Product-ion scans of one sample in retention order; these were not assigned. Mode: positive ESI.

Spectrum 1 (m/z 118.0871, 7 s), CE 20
mass_to_charge = np.array([107.072])
h = np.array([100])

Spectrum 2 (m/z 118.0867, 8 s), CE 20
mass_to_charge = np.array([118.087])
h = np.array([100])

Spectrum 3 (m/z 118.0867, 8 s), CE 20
mass_to_charge = np.array([102.056,118.085])
h = np.array([100,76])

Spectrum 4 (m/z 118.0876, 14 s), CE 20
mass_to_charge = np.array([101.060,104.110,105.045,114.000])
h = np.array([100,56,59,68])

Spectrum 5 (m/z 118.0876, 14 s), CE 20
mass_to_charge = np.array([118.086])
h = np.array([100])

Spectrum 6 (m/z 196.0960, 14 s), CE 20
mass_to_charge = np.array([124.078,143.052,172.963,174.834,183.092])
h = np.array([97,53,68,82,100])

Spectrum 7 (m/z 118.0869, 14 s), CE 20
mass_to_charge = np.array([102.173,118.084])
h = np.array([83,100])

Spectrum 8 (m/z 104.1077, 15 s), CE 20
mass_to_charge = np.array([104.104,104.111])
h = np.array([51,100])

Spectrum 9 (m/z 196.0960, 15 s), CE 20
mass_to_charge = np.array([107.017,107.052,123.080,151.115,181.098,196.096])
h = np.array([34,39,44,43,30,100])

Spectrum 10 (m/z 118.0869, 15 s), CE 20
mass_to_charge = np.array([103.055,118.090])
h = np.array([30,100])

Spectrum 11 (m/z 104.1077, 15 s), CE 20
mass_to_charge = np.array([104.109])
h = np.array([100])

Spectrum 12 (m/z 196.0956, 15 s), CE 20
mass_to_charge = np.array([104.106,104.113,136.062,144.066,144.099,144.130,144.158,148.091,156.099])
h = np.array([12,14,12,61,100,9,12,17,27])

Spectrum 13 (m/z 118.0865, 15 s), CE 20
mass_to_charge = np.array([102.049,118.086])
h = np.array([5,100])

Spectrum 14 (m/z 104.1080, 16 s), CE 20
mass_to_charge = np.array([104.101,104.109])
h = np.array([38,100])

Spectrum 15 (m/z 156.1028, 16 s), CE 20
mass_to_charge = np.array([102.047])
h = np.array([100])

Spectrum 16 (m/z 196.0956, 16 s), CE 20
mass_to_charge = np.array([120.083,125.096,137.097,139.075,174.182])
h = np.array([100,50,92,92,72])

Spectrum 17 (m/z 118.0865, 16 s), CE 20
mass_to_charge = np.array([118.087])
h = np.array([100])

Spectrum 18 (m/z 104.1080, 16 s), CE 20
mass_to_charge = np.array([104.047,104.104])
h = np.array([72,100])

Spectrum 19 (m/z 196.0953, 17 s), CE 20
mass_to_charge = np.array([104.106,105.073,107.081,133.110,138.074,139.070,150.034,159.183,178.032])
h = np.array([57,57,100,54,80,86,57,77,51])

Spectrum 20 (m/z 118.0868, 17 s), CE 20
mass_to_charge = np.array([118.090])
h = np.array([100])

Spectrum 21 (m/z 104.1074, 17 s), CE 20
mass_to_charge = np.array([104.106])
h = np.array([100])

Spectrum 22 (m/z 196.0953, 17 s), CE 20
mass_to_charge = np.array([105.069,109.095,118.079,122.100,123.083,128.055])
h = np.array([45,100,22,53,43,26])

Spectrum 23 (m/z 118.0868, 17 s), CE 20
mass_to_charge = np.array([118.067,118.084,118.092])
h = np.array([36,58,100])

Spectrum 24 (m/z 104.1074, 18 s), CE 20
mass_to_charge = np.array([104.107])
h = np.array([100])

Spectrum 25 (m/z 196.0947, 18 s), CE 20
mass_to_charge = np.array([106.071,107.076,109.097,114.950,118.046,122.070,123.987,131.047,136.058,139.135])
h = np.array([66,45,100,41,55,84,50,57,59,57])

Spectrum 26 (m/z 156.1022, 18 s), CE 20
mass_to_charge = np.array([114.750])
h = np.array([100])

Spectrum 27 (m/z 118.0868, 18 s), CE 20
mass_to_charge = np.array([112.922])
h = np.array([100])

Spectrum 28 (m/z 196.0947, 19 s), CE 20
mass_to_charge = np.array([100.078,109.106,119.086,136.064,140.049])
h = np.array([22,100,22,51,41])

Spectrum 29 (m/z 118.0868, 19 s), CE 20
mass_to_charge = np.array([103.985])
h = np.array([100])

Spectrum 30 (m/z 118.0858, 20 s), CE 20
mass_to_charge = np.array([105.861,106.964,114.044])
h = np.array([83,100,87])

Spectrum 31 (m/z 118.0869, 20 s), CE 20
mass_to_charge = np.array([99.895,103.967,108.867,118.086])
h = np.array([44,30,27,100])

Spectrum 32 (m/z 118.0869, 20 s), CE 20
mass_to_charge = np.array([102.930])
h = np.array([100])

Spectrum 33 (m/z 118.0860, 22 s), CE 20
mass_to_charge = np.array([116.015,116.518])
h = np.array([100,81])

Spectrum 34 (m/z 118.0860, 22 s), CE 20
mass_to_charge = np.array([105.070])
h = np.array([100])

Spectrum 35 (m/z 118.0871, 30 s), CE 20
mass_to_charge = np.array([103.057])
h = np.array([100])

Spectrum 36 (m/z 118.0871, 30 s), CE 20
mass_to_charge = np.array([118.086])
h = np.array([100])

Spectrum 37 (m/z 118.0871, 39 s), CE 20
mass_to_charge = np.array([113.306,118.085])
h = np.array([38,100])

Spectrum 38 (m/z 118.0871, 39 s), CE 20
mass_to_charge = np.array([118.093])
h = np.array([100])

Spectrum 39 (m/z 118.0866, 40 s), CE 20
mass_to_charge = np.array([102.179,109.924,118.089])
h = np.array([100,75,95])

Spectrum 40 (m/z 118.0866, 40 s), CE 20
mass_to_charge = np.array([118.090])
h = np.array([100])

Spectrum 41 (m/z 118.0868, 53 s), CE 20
mass_to_charge = np.array([118.087])
h = np.array([100])

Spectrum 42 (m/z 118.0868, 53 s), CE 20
mass_to_charge = np.array([118.087])
h = np.array([100])

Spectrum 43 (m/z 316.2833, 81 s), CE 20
mass_to_charge = np.array([101.063,105.070,105.077,106.070,122.098,123.120,125.124,141.127,155.144,207.126])
h = np.array([33,56,35,56,54,93,35,44,78,100])

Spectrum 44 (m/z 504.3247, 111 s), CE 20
mass_to_charge = np.array([263.045,319.112,320.116,375.172,376.171,378.706,431.243,432.236,487.294,488.303])
h = np.array([54,47,12,100,24,37,22,14,14,13])

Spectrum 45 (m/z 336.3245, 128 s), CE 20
mass_to_charge = np.array([100.073,113.068,119.086,121.097,151.082,173.131,177.158,195.147,198.932,319.296])
h = np.array([31,41,100,72,37,38,60,44,34,59])

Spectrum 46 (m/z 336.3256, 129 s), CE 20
mass_to_charge = np.array([109.108,121.094,123.115,123.989,133.103,135.121,147.119,166.167,235.899,320.290])
h = np.array([49,100,30,31,28,62,45,29,29,57])

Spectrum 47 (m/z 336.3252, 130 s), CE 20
mass_to_charge = np.array([109.095,114.094,133.091,136.081,149.017,149.025,153.962,167.146,217.869,302.286])
h = np.array([100,55,91,57,68,68,55,75,57,57])

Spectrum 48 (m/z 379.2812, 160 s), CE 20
mass_to_charge = np.array([111.114,151.144,203.172])
h = np.array([100,55,55])

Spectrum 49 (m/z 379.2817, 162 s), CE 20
mass_to_charge = np.array([111.088,125.099,129.017,134.111,200.930,218.161,250.063,337.311,339.103])
h = np.array([58,100,53,53,71,55,76,87,76])

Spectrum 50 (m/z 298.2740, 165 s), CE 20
mass_to_charge = np.array([109.066,117.068,124.114,135.082,183.101,236.063,256.181,278.756,281.239])
h = np.array([100,19,18,19,44,16,13,29,13])

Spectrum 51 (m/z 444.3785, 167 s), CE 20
mass_to_charge = np.array([121.099,125.092,133.087,273.833,299.264,343.324,374.289,409.077,411.127,426.374])
h = np.array([59,41,42,41,74,39,67,42,50,100])

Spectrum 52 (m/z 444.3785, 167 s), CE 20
mass_to_charge = np.array([111.118,121.059,149.136,162.115,166.049,185.117,297.186,409.125,410.120])
h = np.array([70,42,86,47,67,100,44,47,42])

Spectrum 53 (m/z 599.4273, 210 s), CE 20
mass_to_charge = np.array([179.147,185.044,253.185,398.367,401.437])
h = np.array([56,91,53,100,53])

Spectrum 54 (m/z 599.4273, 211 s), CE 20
mass_to_charge = np.array([155.119,203.027,203.056,280.979,286.967,441.297,526.080,532.014,599.419])
h = np.array([2,2,3,2,3,3,3,3,100])

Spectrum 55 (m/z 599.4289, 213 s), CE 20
mass_to_charge = np.array([131.105,203.054,217.928,254.163,363.953,423.196,487.881,599.435])
h = np.array([5,8,6,15,6,6,5,100])

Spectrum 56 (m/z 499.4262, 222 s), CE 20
mass_to_charge = np.array([160.077,161.080,177.099,482.399])
h = np.array([100,9,7,4])

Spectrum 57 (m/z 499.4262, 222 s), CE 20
mass_to_charge = np.array([149.127,160.082,161.078,178.108,288.824,383.164])
h = np.array([4,100,10,5,4,31])

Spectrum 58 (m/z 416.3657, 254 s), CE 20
mass_to_charge = np.array([124.092,135.083,149.024,150.071,151.077,152.077,152.084,177.097,191.111,416.368])
h = np.array([4,4,10,19,100,10,12,4,22,23])

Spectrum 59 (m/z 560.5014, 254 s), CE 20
mass_to_charge = np.array([105.075,121.100,262.256,263.258,280.272,542.461,542.505,543.497])
h = np.array([3,3,100,14,7,8,5,5])

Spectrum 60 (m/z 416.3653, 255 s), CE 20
mass_to_charge = np.array([123.082,150.066,150.072,151.073,151.080,152.083,153.087,163.115,191.108,416.369])
h = np.array([6,13,35,38,100,23,7,7,23,33])

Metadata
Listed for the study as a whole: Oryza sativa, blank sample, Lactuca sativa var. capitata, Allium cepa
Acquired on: Waters Xevo G2 Q-Tof
This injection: tissue: seed; organism: Fagopyrum esculentum
Data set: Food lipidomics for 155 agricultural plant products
